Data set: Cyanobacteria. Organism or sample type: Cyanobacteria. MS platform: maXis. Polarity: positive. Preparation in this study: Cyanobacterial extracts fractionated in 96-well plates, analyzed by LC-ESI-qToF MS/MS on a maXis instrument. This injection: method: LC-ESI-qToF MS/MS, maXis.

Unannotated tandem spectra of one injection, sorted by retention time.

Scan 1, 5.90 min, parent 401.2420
{"msms": [[399.211,100],[355.184,32],[338.186,22],[203.145,21],[209.099,21],[299.082,20],[361.111,20],[380.673,20],[184.023,19],[374.379,19],[330.932,19],[269.186,19],[311.122,19],[247.136,18],[357.204,18],[244.065,18],[264.020,18],[271.194,18],[327.189,18],[248.907,17],[135.058,17],[271.876,17]]}

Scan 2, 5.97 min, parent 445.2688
{"msms": [[443.282,100],[377.136,80],[419.183,75],[443.238,70],[401.157,66],[365.139,63],[340.201,58],[417.228,56],[381.244,56],[430.250,56],[183.108,55],[194.010,54],[201.088,54],[301.188,53],[383.294,53],[56.069,52],[368.236,52],[272.096,48],[213.115,46],[247.095,46],[333.173,46],[405.125,46]]}

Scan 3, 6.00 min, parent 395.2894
{"msms": [[393.265,100],[297.202,28],[393.232,23],[284.017,19],[325.147,19],[143.087,18],[365.157,18],[375.095,17],[369.282,17],[149.066,15],[179.109,15],[295.166,15],[329.095,15],[363.254,15],[370.051,15],[113.061,15],[289.137,15],[328.175,15],[202.983,15],[166.003,15],[229.072,15],[216.073,14]]}

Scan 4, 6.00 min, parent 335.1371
{"msms": [[295.168,100],[249.871,57],[133.104,53],[317.209,51],[319.108,51],[333.202,50],[102.001,45],[124.050,43],[243.176,42],[301.143,42],[169.014,40],[318.894,39],[121.039,39],[193.082,39],[333.230,38],[193.121,36],[303.222,36],[134.019,35],[257.117,35],[295.205,35],[170.079,34],[189.055,34]]}

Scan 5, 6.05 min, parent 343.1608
{"msms": [[301.140,100],[302.139,19],[187.004,19],[244.077,15],[156.137,14],[130.072,12],[310.016,11],[137.137,11],[279.070,11],[324.322,11],[102.915,10],[51.953,10],[217.080,9],[281.207,9],[301.201,9],[98.949,9],[201.130,9],[275.104,9],[135.006,9],[235.067,9],[265.181,8],[340.994,8]]}

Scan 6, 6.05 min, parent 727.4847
{"msms": [[417.260,100],[343.149,80],[401.230,74],[417.225,68],[409.294,63],[345.166,51],[484.810,50],[337.121,49],[601.339,49],[419.259,48],[301.138,46],[350.149,46],[177.054,45],[403.248,45],[205.078,43],[329.214,43],[337.157,42],[379.250,42],[517.001,42],[724.416,42],[344.155,41],[239.081,39]]}

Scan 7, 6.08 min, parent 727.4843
{"msms": [[343.147,100],[407.276,51],[301.141,38],[635.740,37],[653.539,36],[445.250,35],[593.251,34],[156.035,33],[402.225,33],[199.092,32],[226.956,32],[351.117,32],[656.661,31],[668.349,31],[187.153,30],[449.201,30],[651.166,30],[314.118,30],[456.175,29],[405.228,28],[413.267,28],[658.396,28]]}

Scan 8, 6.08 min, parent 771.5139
{"msms": [[343.145,100],[193.093,79],[449.253,64],[491.254,64],[392.105,62],[427.168,60],[119.087,59],[356.158,58],[675.266,58],[117.093,57],[493.298,57],[357.203,56],[450.852,56],[503.931,56],[555.330,56],[398.220,54],[216.925,52],[319.185,51],[401.231,51],[413.275,51],[273.091,50],[344.149,50]]}

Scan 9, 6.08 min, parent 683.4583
{"msms": [[343.153,100],[403.250,77],[680.348,72],[597.308,71],[404.247,69],[661.313,56],[577.225,53],[345.155,52],[410.980,51],[165.132,50],[550.142,49],[681.318,48],[248.046,46],[440.075,45],[261.103,44],[564.257,44],[143.127,42],[327.123,42],[145.067,40],[361.125,40],[526.934,40],[197.078,39]]}

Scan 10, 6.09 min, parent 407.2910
{"msms": [[343.151,100],[405.266,90],[297.065,56],[350.041,45],[151.113,40],[180.118,39],[405.134,34],[233.070,34],[334.892,34],[161.008,32],[345.078,32],[381.138,32],[197.135,32],[194.126,31],[345.170,31],[358.966,31],[180.145,31],[221.110,31],[284.178,31],[300.059,31],[362.249,31],[131.084,30]]}

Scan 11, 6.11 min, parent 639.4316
{"msms": [[343.152,100],[158.965,79],[486.191,53],[401.978,48],[358.253,44],[359.250,44],[543.034,44],[226.947,44],[362.924,44],[637.388,44],[268.996,42],[205.123,41],[360.233,41],[596.124,41],[320.124,40],[359.301,40],[361.135,39],[529.230,39],[359.216,38],[583.237,38],[359.127,38],[447.222,38]]}

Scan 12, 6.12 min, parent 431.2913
{"msms": [[301.139,100],[302.143,72],[373.240,63],[429.230,60],[226.952,58],[351.129,52],[357.249,50],[376.375,48],[429.302,48],[317.099,46],[160.850,45],[218.102,45],[190.102,43],[311.240,43],[261.108,42],[385.230,41],[232.849,40],[288.928,40],[429.364,40],[373.201,39],[274.167,39],[158.960,38]]}
